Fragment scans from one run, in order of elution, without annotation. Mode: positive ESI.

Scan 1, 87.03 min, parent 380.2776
166.1764 (int. 28) 245.1177 (int. 34) 268.2395 (int. 15) 269.1819 (int. 20) 280.3383 (int. 47) 290.3064 (int. 15)
295.0081 (int. 47) 301.1623 (int. 20) 302.3665 (int. 16) 306.2569 (int. 20) 320.2426 (int. 57) 321.1439 (int. 44)
322.2105 (int. 58) 336.3749 (int. 49) 344.3069 (int. 16) 362.4344 (int. 100) 363.3091 (int. 97) 364.3863 (int. 32)

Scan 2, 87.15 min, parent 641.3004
267.2369 (int. 88) 339.8858 (int. 35) 363.4278 (int. 4) 367.2263 (int. 3) 369.4335 (int. 3) 411.3601 (int. 3)
439.4077 (int. 3) 440.7889 (int. 2) 467.1234 (int. 4) 510.6892 (int. 2) 524.7241 (int. 8) 543.4346 (int. 3)
556.5031 (int. 3) 566.8453 (int. 3) 605.9435 (int. 5) 622.6578 (int. 7) 623.7304 (int. 77) 624.4088 (int. 100)

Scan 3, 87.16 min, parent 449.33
85.0559 (int. 30) 99.0737 (int. 27) 141.0901 (int. 81) 142.1110 (int. 83) 143.1195 (int. 25) 150.0451 (int. 7)
289.0684 (int. 36) 290.1108 (int. 100) 291.1846 (int. 98) 307.2536 (int. 10) 308.1172 (int. 18) 309.2357 (int. 36)
351.2531 (int. 6) 391.3925 (int. 11) 413.2951 (int. 6) 431.3546 (int. 21) 432.2965 (int. 6) 433.2368 (int. 7)

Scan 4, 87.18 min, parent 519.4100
181.1340 (int. 24) 235.2132 (int. 17) 261.2242 (int. 11) 336.2304 (int. 19) 351.2650 (int. 16) 355.2282 (int. 10)
407.3432 (int. 10) 429.3524 (int. 10) 434.1970 (int. 18) 435.1858 (int. 33) 445.4590 (int. 15) 459.2560 (int. 40)
461.0222 (int. 19) 492.2967 (int. 16) 501.4951 (int. 100) 502.3770 (int. 20) 503.2514 (int. 24) 510.9137 (int. 28)

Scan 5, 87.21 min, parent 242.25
128.1277 (int. 5) 162.9259 (int. 2) 171.8909 (int. 3) 182.0674 (int. 100) 183.1003 (int. 36) 197.2422 (int. 2)
200.1367 (int. 9) 201.0554 (int. 3) 205.7753 (int. 2) 224.1593 (int. 17) 225.2510 (int. 13) 226.2736 (int. 8)
233.7815 (int. 3)

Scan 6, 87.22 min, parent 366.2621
132.9913 (int. 42) 153.1543 (int. 48) 179.9968 (int. 46) 183.0219 (int. 44) 187.0465 (int. 53) 197.0595 (int. 100)
211.9883 (int. 51) 212.2631 (int. 46) 284.2976 (int. 59) 317.2350 (int. 51) 322.6756 (int. 56)

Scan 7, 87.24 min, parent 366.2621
165.2099 (int. 6) 173.9883 (int. 7) 200.1702 (int. 9) 210.1729 (int. 7) 254.2798 (int. 9) 261.2873 (int. 6)
268.3210 (int. 7) 280.7262 (int. 17) 282.2679 (int. 14) 306.2414 (int. 16) 307.2679 (int. 7) 309.1477 (int. 37)
321.3929 (int. 15) 324.2940 (int. 10) 331.3950 (int. 6) 340.0753 (int. 15) 348.2873 (int. 100) 349.3372 (int. 78)

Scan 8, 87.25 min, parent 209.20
139.1539 (int. 11) 149.0396 (int. 100) 167.0084 (int. 53) 191.0414 (int. 94)

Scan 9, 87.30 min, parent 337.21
109.1280 (int. 32) 116.1324 (int. 15) 153.1474 (int. 14) 181.0459 (int. 31) 193.0805 (int. 40) 212.9795 (int. 24)
221.2543 (int. 24) 238.2502 (int. 30) 241.0052 (int. 29) 265.0487 (int. 38) 277.2744 (int. 16) 279.3244 (int. 83)
280.2976 (int. 49) 291.3076 (int. 35) 295.1458 (int. 100) 302.2939 (int. 18) 310.1010 (int. 19) 320.2889 (int. 33)

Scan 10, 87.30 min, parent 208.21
100.1116 (int. 100) 136.1098 (int. 28) 139.1227 (int. 41) 182.1893 (int. 68)

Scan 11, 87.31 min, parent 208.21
83.1096 (int. 9) 149.1211 (int. 100) 153.1181 (int. 5) 167.1313 (int. 45) 190.1676 (int. 34) 191.2159 (int. 29)

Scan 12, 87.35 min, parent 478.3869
102.1273 (int. 24) 103.1303 (int. 5) 133.9994 (int. 4) 160.9526 (int. 4) 165.0192 (int. 4) 167.9933 (int. 11)
194.9230 (int. 4) 234.1884 (int. 4) 245.8897 (int. 6) 263.8991 (int. 7) 265.0868 (int. 3) 304.9030 (int. 22)
322.9132 (int. 21) 360.8374 (int. 33) 382.8662 (int. 3) 383.3272 (int. 3) 419.8513 (int. 100) 454.5446 (int. 4)

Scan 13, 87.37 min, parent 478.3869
168.1469 (int. 14) 223.2518 (int. 13) 309.2321 (int. 11) 334.3073 (int. 14) 376.9681 (int. 12) 379.1992 (int. 13)
380.2837 (int. 23) 391.2704 (int. 12) 394.3423 (int. 13) 404.3609 (int. 12) 418.6673 (int. 30) 420.3537 (int. 36)
421.1329 (int. 17) 433.3127 (int. 17) 446.3031 (int. 14) 447.4269 (int. 18) 460.3192 (int. 100) 461.3924 (int. 47)

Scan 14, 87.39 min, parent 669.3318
207.1565 (int. 3) 283.2675 (int. 3) 295.2585 (int. 78) 295.8918 (int. 5) 311.3642 (int. 4) 340.0074 (int. 22)
369.4078 (int. 3) 436.1878 (int. 5) 454.5222 (int. 3) 467.1941 (int. 3) 524.4598 (int. 3) 534.9209 (int. 3)
545.6351 (int. 2) 550.9302 (int. 2) 552.6721 (int. 11) 609.3751 (int. 5) 651.3369 (int. 14) 652.2662 (int. 100)

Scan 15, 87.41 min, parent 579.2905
301.1084 (int. 100) 562.7021 (int. 12)

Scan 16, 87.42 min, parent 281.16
149.0229 (int. 64) 150.0263 (int. 100) 151.0279 (int. 84) 177.8759 (int. 16)

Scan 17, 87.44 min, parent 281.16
148.9989 (int. 11) 150.1033 (int. 7) 151.1289 (int. 16) 165.0845 (int. 3) 205.2158 (int. 28) 206.1292 (int. 39)
207.0829 (int. 100) 221.2504 (int. 3) 245.2847 (int. 3) 253.1588 (int. 3) 263.3021 (int. 17) 264.2481 (int. 3)
265.1667 (int. 2)

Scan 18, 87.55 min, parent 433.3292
127.1558 (int. 70) 141.1576 (int. 86) 149.0546 (int. 19) 154.1055 (int. 4) 163.1856 (int. 3) 275.1967 (int. 100)
287.1877 (int. 2) 289.1258 (int. 99) 293.2064 (int. 28) 307.1794 (int. 21) 318.8495 (int. 3) 321.0369 (int. 8)
322.9031 (int. 3) 324.0920 (int. 3) 373.2785 (int. 5) 414.8821 (int. 6) 416.2664 (int. 11) 425.1005 (int. 3)

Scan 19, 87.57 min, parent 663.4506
551.3447 (int. 14) 607.4230 (int. 100) 646.7756 (int. 5)

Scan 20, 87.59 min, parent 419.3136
99.1318 (int. 4) 149.0212 (int. 28) 151.1850 (int. 4) 261.1286 (int. 34) 265.2084 (int. 9) 275.1370 (int. 100)
279.1644 (int. 12) 284.0726 (int. 7) 289.0612 (int. 25) 293.2769 (int. 27) 307.2698 (int. 12) 327.0633 (int. 8)
359.1399 (int. 10) 361.0800 (int. 9) 362.1116 (int. 4) 375.3376 (int. 5) 388.1964 (int. 7) 402.4069 (int. 8)

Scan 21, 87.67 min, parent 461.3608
83.0841 (int. 5) 113.1379 (int. 9) 141.0995 (int. 100) 149.0762 (int. 12) 155.1423 (int. 55) 167.0514 (int. 3)
289.0319 (int. 97) 303.1953 (int. 69) 307.1755 (int. 44) 321.2704 (int. 33) 401.3444 (int. 2) 443.4432 (int. 3)
453.3169 (int. 3)

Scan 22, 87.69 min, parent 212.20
118.0916 (int. 4) 126.1344 (int. 23) 134.9068 (int. 10) 136.1804 (int. 17) 137.1328 (int. 5) 140.9913 (int. 100)
141.8126 (int. 7) 152.1170 (int. 62) 154.0825 (int. 8) 169.1924 (int. 14) 170.1113 (int. 4) 171.1039 (int. 7)
180.1776 (int. 30) 183.1385 (int. 9) 184.1967 (int. 3) 189.0389 (int. 12) 194.1481 (int. 72) 195.2363 (int. 56)

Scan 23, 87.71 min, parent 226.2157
58.0521 (int. 9) 142.1581 (int. 8) 144.9294 (int. 3) 152.1230 (int. 14) 166.1362 (int. 76) 167.1734 (int. 25)
180.2058 (int. 87) 181.1880 (int. 17) 184.1292 (int. 5) 185.0282 (int. 15) 185.9708 (int. 11) 191.1685 (int. 8)
200.0567 (int. 3) 203.1591 (int. 6) 208.2547 (int. 100) 209.1961 (int. 54) 210.0849 (int. 3)

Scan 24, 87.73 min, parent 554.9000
169.0826 (int. 3) 227.0948 (int. 3) 271.1656 (int. 4) 311.2707 (int. 4) 341.2636 (int. 4) 351.3182 (int. 3)
402.1793 (int. 3) 425.4318 (int. 5) 469.3289 (int. 8) 470.3878 (int. 21) 494.4045 (int. 3) 495.3179 (int. 8)
497.1868 (int. 4) 498.1104 (int. 7) 519.4954 (int. 3) 536.4304 (int. 23) 537.7936 (int. 100) 538.4368 (int. 6)

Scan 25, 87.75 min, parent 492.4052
209.7513 (int. 17) 222.1452 (int. 13) 276.0195 (int. 21) 293.3434 (int. 12) 329.3466 (int. 10) 407.1826 (int. 12)
417.4222 (int. 16) 419.1457 (int. 11) 432.2239 (int. 36) 433.4748 (int. 28) 434.2696 (int. 15) 446.3011 (int. 28)
447.3975 (int. 100) 456.3885 (int. 16) 474.4254 (int. 55) 475.3951 (int. 49) 476.2798 (int. 38) 483.9428 (int. 34)

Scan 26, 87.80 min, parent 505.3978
309.1574 (int. 18) 320.9390 (int. 20) 333.4066 (int. 15) 369.1649 (int. 15) 413.4248 (int. 18) 417.3463 (int. 17)
419.3330 (int. 24) 420.2010 (int. 17) 433.4212 (int. 20) 445.3367 (int. 44) 446.9281 (int. 24) 459.3721 (int. 22)
475.4743 (int. 28) 478.4220 (int. 19) 487.3724 (int. 100) 488.3608 (int. 35) 489.1296 (int. 21) 496.9648 (int. 18)

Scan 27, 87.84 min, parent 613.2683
223.0771 (int. 2) 239.2683 (int. 32) 284.2062 (int. 2) 340.0115 (int. 14) 356.3181 (int. 9) 357.1405 (int. 3)
358.0222 (int. 10) 369.1951 (int. 3) 553.4744 (int. 7) 555.5270 (int. 5) 578.3463 (int. 3) 594.4835 (int. 3)
596.1077 (int. 100) 596.8126 (int. 3)

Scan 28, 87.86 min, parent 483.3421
313.1013 (int. 11) 329.2233 (int. 38) 330.2270 (int. 13) 343.2607 (int. 24) 425.0496 (int. 22) 465.4043 (int. 66)
466.5371 (int. 100) 467.4690 (int. 15)

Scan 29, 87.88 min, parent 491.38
175.1979 (int. 13) 237.0813 (int. 12) 303.2138 (int. 13) 320.6940 (int. 10) 347.6671 (int. 13) 366.6816 (int. 15)
371.3932 (int. 11) 388.2584 (int. 13) 406.2014 (int. 9) 407.0010 (int. 18) 420.5068 (int. 18) 433.1912 (int. 23)
435.4469 (int. 50) 472.9173 (int. 22) 473.5188 (int. 100) 474.4903 (int. 39) 477.0991 (int. 13) 483.1553 (int. 29)

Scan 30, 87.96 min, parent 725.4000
333.3425 (int. 20) 339.9590 (int. 14) 351.2916 (int. 55) 361.3212 (int. 9) 364.3091 (int. 41) 365.2521 (int. 16)
423.4998 (int. 4) 580.6743 (int. 6) 608.7825 (int. 58) 627.5764 (int. 30) 628.5913 (int. 10) 640.3864 (int. 12)
665.9786 (int. 14) 666.6034 (int. 100) 667.5834 (int. 18) 700.8455 (int. 4) 707.2988 (int. 21) 708.4463 (int. 55)

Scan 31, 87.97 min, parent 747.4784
118.8758 (int. 5) 184.0730 (int. 100) 185.0751 (int. 14) 232.2170 (int. 5) 360.0413 (int. 5) 433.0038 (int. 6)
463.2227 (int. 11) 469.3279 (int. 8) 534.5206 (int. 5) 597.7907 (int. 5) 606.5499 (int. 7) 649.3384 (int. 6)
720.9761 (int. 5) 747.4862 (int. 24)

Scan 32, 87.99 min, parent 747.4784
184.1277 (int. 7) 301.1803 (int. 21) 469.3608 (int. 100) 470.3095 (int. 3) 606.7028 (int. 20) 729.7228 (int. 2)
730.6990 (int. 6)

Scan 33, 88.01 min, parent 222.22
96.0163 (int. 11) 139.1124 (int. 10) 149.1376 (int. 16) 152.1808 (int. 9) 162.0954 (int. 38) 166.2165 (int. 21)
181.1010 (int. 23) 182.0238 (int. 100) 189.1978 (int. 18) 204.1396 (int. 22) 205.2096 (int. 34) 206.9590 (int. 18)

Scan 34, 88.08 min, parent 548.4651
270.2856 (int. 37) 305.2549 (int. 37) 318.1740 (int. 17) 348.4298 (int. 29) 418.0997 (int. 22) 419.2269 (int. 25)
420.4012 (int. 26) 460.7042 (int. 37) 463.9493 (int. 17) 474.4287 (int. 18) 478.1681 (int. 17) 490.1394 (int. 80)
491.2565 (int. 20) 505.3557 (int. 12) 529.9211 (int. 18) 530.6105 (int. 83) 531.5561 (int. 100) 540.7509 (int. 59)

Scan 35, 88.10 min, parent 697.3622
305.3597 (int. 16) 323.3417 (int. 98) 339.9993 (int. 26) 425.4008 (int. 4) 443.1358 (int. 5) 445.1502 (int. 3)
552.7097 (int. 10) 566.6463 (int. 6) 573.5961 (int. 13) 578.2563 (int. 6) 580.8276 (int. 21) 599.6880 (int. 8)
612.3683 (int. 3) 637.5214 (int. 4) 661.9522 (int. 6) 679.4454 (int. 23) 680.3996 (int. 100) 689.9370 (int. 5)

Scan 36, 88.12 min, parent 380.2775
101.0568 (int. 19) 122.1365 (int. 8) 194.1174 (int. 12) 204.8802 (int. 13) 207.2054 (int. 7) 220.9280 (int. 7)
288.2477 (int. 22) 292.2870 (int. 27) 294.9860 (int. 19) 303.2686 (int. 10) 320.3193 (int. 28) 322.1957 (int. 51)
336.7849 (int. 28) 346.0518 (int. 11) 347.3675 (int. 10) 362.3197 (int. 100) 363.3388 (int. 78) 364.0331 (int. 8)

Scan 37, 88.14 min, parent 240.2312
57.9718 (int. 8) 100.1240 (int. 100) 136.1435 (int. 13) 140.1411 (int. 20) 141.1781 (int. 45) 151.1839 (int. 11)
155.1671 (int. 7) 179.1092 (int. 6) 180.1938 (int. 56) 181.0696 (int. 98) 182.0373 (int. 86) 194.1799 (int. 89)
198.1783 (int. 6) 199.9782 (int. 8) 206.2386 (int. 7) 209.9819 (int. 7) 223.2477 (int. 60) 224.0668 (int. 13)

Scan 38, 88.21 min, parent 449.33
142.1518 (int. 72) 143.1667 (int. 12) 150.0397 (int. 6) 275.2291 (int. 4) 289.2669 (int. 45) 290.2400 (int. 79)
291.2039 (int. 100) 304.2787 (int. 3) 308.3009 (int. 17) 309.3140 (int. 35) 371.4084 (int. 3) 379.4608 (int. 3)
389.2495 (int. 4) 390.3594 (int. 4) 391.2821 (int. 4) 431.5240 (int. 24) 432.3006 (int. 4) 433.1921 (int. 4)

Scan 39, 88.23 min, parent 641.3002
151.1234 (int. 3) 267.2458 (int. 57) 279.3315 (int. 3) 284.1970 (int. 2) 340.1398 (int. 27) 409.3373 (int. 2)
510.6706 (int. 3) 524.4940 (int. 3) 547.4927 (int. 3) 556.4622 (int. 3) 581.2984 (int. 3) 584.5511 (int. 2)
622.3281 (int. 9) 623.5618 (int. 29) 624.4221 (int. 100) 625.1575 (int. 2) 633.0273 (int. 2)

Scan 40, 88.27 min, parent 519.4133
181.0390 (int. 11) 220.1555 (int. 8) 251.1694 (int. 8) 361.1833 (int. 8) 376.1917 (int. 12) 415.8709 (int. 9)
434.3009 (int. 27) 435.2865 (int. 16) 457.3593 (int. 11) 459.5606 (int. 20) 461.3084 (int. 15) 475.3322 (int. 15)
478.2202 (int. 19) 483.5688 (int. 16) 492.5865 (int. 12) 501.4409 (int. 100) 502.3837 (int. 31) 503.4156 (int. 26)

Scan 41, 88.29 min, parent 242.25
130.1355 (int. 4) 147.1806 (int. 4) 152.1055 (int. 2) 182.0465 (int. 36) 183.0510 (int. 16) 184.2163 (int. 100)
196.2380 (int. 18) 200.0251 (int. 11) 207.1942 (int. 10) 211.1994 (int. 5) 224.2520 (int. 18) 225.1855 (int. 14)

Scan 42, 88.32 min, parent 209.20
139.1318 (int. 10) 149.0901 (int. 100) 167.0675 (int. 61) 182.2139 (int. 9) 191.0672 (int. 94) 209.2019 (int. 19)

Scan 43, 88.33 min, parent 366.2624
94.0980 (int. 24) 103.1178 (int. 25) 152.9726 (int. 30) 197.0587 (int. 100) 331.9949 (int. 30) 366.2632 (int. 65)

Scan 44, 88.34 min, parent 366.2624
183.2368 (int. 12) 184.0187 (int. 13) 241.2575 (int. 32) 254.1014 (int. 7) 255.2503 (int. 8) 268.2769 (int. 10)
281.0779 (int. 13) 281.8469 (int. 13) 296.2853 (int. 18) 307.0984 (int. 10) 308.0811 (int. 13) 309.0215 (int. 14)
310.3311 (int. 7) 311.2656 (int. 8) 322.3358 (int. 35) 324.3671 (int. 9) 340.1741 (int. 16) 348.3865 (int. 100)

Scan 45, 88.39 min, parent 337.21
113.1308 (int. 9) 164.9364 (int. 4) 169.1445 (int. 5) 193.0053 (int. 9) 226.0594 (int. 4) 248.2491 (int. 5)
253.1937 (int. 10) 263.2819 (int. 22) 279.1134 (int. 10) 281.3411 (int. 5) 295.2847 (int. 18) 301.1865 (int. 4)
302.3030 (int. 5) 308.3796 (int. 5) 309.3434 (int. 4) 310.1883 (int. 11) 319.3575 (int. 100) 320.3228 (int. 7)

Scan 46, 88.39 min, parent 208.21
100.1115 (int. 100) 182.1898 (int. 62)

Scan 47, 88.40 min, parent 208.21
73.0100 (int. 8) 126.1234 (int. 6) 149.1038 (int. 86) 153.1655 (int. 6) 164.9758 (int. 11) 167.1517 (int. 63)
182.1724 (int. 43) 191.1230 (int. 100)

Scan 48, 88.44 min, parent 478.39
102.1272 (int. 22) 130.0754 (int. 4) 167.9924 (int. 13) 192.7809 (int. 3) 216.1002 (int. 3) 272.2330 (int. 3)
304.9035 (int. 22) 322.9137 (int. 20) 350.2559 (int. 4) 360.8389 (int. 20) 419.8508 (int. 100)

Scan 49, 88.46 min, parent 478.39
102.1243 (int. 12) 168.0578 (int. 11) 270.2230 (int. 10) 301.0368 (int. 10) 319.2587 (int. 10) 359.0935 (int. 12)
365.0848 (int. 12) 389.0538 (int. 10) 417.9539 (int. 14) 419.0542 (int. 18) 420.0205 (int. 42) 433.4464 (int. 10)
436.0392 (int. 10) 436.7572 (int. 11) 446.3629 (int. 11) 452.3993 (int. 10) 460.2421 (int. 100) 461.2838 (int. 53)

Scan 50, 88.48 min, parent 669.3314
181.1682 (int. 5) 283.2114 (int. 3) 295.3468 (int. 87) 312.3604 (int. 5) 331.1538 (int. 3) 340.0338 (int. 39)
436.1016 (int. 15) 552.6865 (int. 23) 568.8534 (int. 3) 571.5015 (int. 4) 584.3098 (int. 3) 609.5323 (int. 4)
650.2092 (int. 6) 651.0092 (int. 12) 652.2627 (int. 100)

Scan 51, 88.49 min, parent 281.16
95.8943 (int. 15) 112.0458 (int. 16) 130.8296 (int. 18) 148.0694 (int. 14) 149.0228 (int. 72) 150.0264 (int. 100)
151.0280 (int. 66) 177.1597 (int. 20)

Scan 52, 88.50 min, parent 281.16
149.0742 (int. 9) 150.0688 (int. 9) 151.0133 (int. 12) 168.1039 (int. 2) 205.0805 (int. 20) 206.1452 (int. 50)
207.0903 (int. 100) 221.1614 (int. 6) 245.2165 (int. 4) 264.3038 (int. 10)

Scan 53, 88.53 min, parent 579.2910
301.1681 (int. 100) 519.3670 (int. 2) 562.7479 (int. 12)

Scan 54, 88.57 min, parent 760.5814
184.0248 (int. 100) 445.4175 (int. 3) 505.1940 (int. 3) 619.7957 (int. 3) 742.7536 (int. 5) 743.6649 (int. 7)

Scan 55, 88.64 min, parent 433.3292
83.1072 (int. 3) 85.1103 (int. 56) 99.1119 (int. 16) 127.1602 (int. 68) 141.1251 (int. 68) 149.0350 (int. 24)
167.0791 (int. 3) 275.1546 (int. 97) 289.0776 (int. 100) 293.2260 (int. 23) 307.2695 (int. 29) 320.9084 (int. 6)
322.9998 (int. 5) 373.2535 (int. 3) 376.0802 (int. 3) 415.4320 (int. 8) 416.3795 (int. 5) 425.2635 (int. 3)

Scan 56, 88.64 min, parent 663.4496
439.2020 (int. 15) 495.2639 (int. 100) 551.3266 (int. 76) 607.3889 (int. 23) 663.4449 (int. 2)

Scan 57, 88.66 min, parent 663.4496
551.2704 (int. 13) 607.3722 (int. 100) 607.9817 (int. 2) 646.7128 (int. 5)

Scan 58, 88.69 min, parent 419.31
128.9930 (int. 3) 149.0226 (int. 20) 152.1277 (int. 3) 176.8652 (int. 3) 299.3516 (int. 3) 321.2030 (int. 3)
359.8298 (int. 7) 360.8378 (int. 100)

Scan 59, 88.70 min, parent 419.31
113.1416 (int. 87) 149.1084 (int. 100) 255.1544 (int. 13) 261.2540 (int. 95) 274.7453 (int. 97) 279.2306 (int. 47)
289.2783 (int. 60) 293.2286 (int. 64) 307.2845 (int. 39) 329.3684 (int. 14) 357.0066 (int. 18) 359.3987 (int. 12)
360.6748 (int. 14) 361.9278 (int. 27) 376.2824 (int. 15) 378.2385 (int. 21) 401.3723 (int. 44) 402.2147 (int. 28)

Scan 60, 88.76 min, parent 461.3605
99.0941 (int. 49) 141.1368 (int. 85) 149.0407 (int. 13) 155.1542 (int. 72) 166.9944 (int. 3) 289.2030 (int. 100)
301.3603 (int. 2) 303.1341 (int. 98) 307.2175 (int. 39) 321.2245 (int. 28) 401.2965 (int. 4) 403.2971 (int. 3)
443.4079 (int. 6) 444.2987 (int. 3) 453.1809 (int. 4)

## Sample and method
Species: Homo sapiens
Instrument: LTQ Orbitrap Velos
Preparation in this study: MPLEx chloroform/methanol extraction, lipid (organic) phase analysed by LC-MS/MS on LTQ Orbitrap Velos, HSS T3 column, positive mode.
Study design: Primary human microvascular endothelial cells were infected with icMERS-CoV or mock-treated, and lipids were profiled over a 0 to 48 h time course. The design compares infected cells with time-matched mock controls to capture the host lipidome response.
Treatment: icMERS-CoV infection
Material: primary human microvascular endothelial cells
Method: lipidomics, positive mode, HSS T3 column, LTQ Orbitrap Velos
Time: 0 h
Extract: MPLEx chloroform phase (lipids)
Title: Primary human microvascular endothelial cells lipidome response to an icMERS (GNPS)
